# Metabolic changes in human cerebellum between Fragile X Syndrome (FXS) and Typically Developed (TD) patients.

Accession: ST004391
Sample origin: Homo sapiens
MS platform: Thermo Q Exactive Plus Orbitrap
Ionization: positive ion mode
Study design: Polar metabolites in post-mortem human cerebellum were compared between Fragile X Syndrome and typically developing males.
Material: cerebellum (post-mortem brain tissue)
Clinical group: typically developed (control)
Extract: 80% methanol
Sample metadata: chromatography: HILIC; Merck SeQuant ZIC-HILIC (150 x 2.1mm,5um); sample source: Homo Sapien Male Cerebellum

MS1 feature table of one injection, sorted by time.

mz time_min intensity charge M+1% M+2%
150.055 3.88 1.1e5 - - -
377.145 3.88 9.3e4 - - -
279.093 3.91 1.4e5 - - -
134.060 3.91 6.9e4 - - -
183.186 3.91 5.6e4 - - -
230.152 3.91 4.0e4 - - -
234.185 3.91 3.8e4 - - -
110.060 3.91 3.6e4 - - -
380.336 3.91 3.3e4 - - -
108.081 3.91 3.2e4 - - -
229.166 3.91 3.2e4 - - -
113.112 3.91 2.9e4 - - -
79.042 3.91 2.8e4 - - -
304.175 3.91 2.7e4 - - -
300.202 3.91 2.6e4 - - -
168.066 3.93 1.8e5 - - -
399.250 3.93 6.4e4 - - -
240.102 3.93 5.3e4 - - -
852.799 3.93 4.7e4 - - -
908.861 3.93 4.5e4 - - -
150.027 3.93 2.8e4 - - -
98.985 3.93 2.6e4 - - -
796.539 3.93 2.3e4 - - -
512.415 3.96 4.2e4 - - -
214.180 3.96 3.2e4 - - -
332.100 3.96 3.0e4 - - -
254.121 3.96 2.9e4 - - -
622.442 3.96 2.6e4 - - -
151.061 3.98 3.2e5 - - -
180.088 3.98 7.4e4 - - -
440.242 3.98 5.7e4 - - -
402.357 3.98 4.5e4 - - -
295.148 3.98 3.7e4 - - -
279.134 3.98 3.0e4 - - -
109.101 3.98 2.9e4 - - -
290.269 3.98 2.6e4 - - -
150.007 3.98 2.4e4 - - -
312.130 4.00 2.9e5 1 16 -
283.104 4.00 1.8e5 - - -
189.114 4.00 5.9e4 - - -
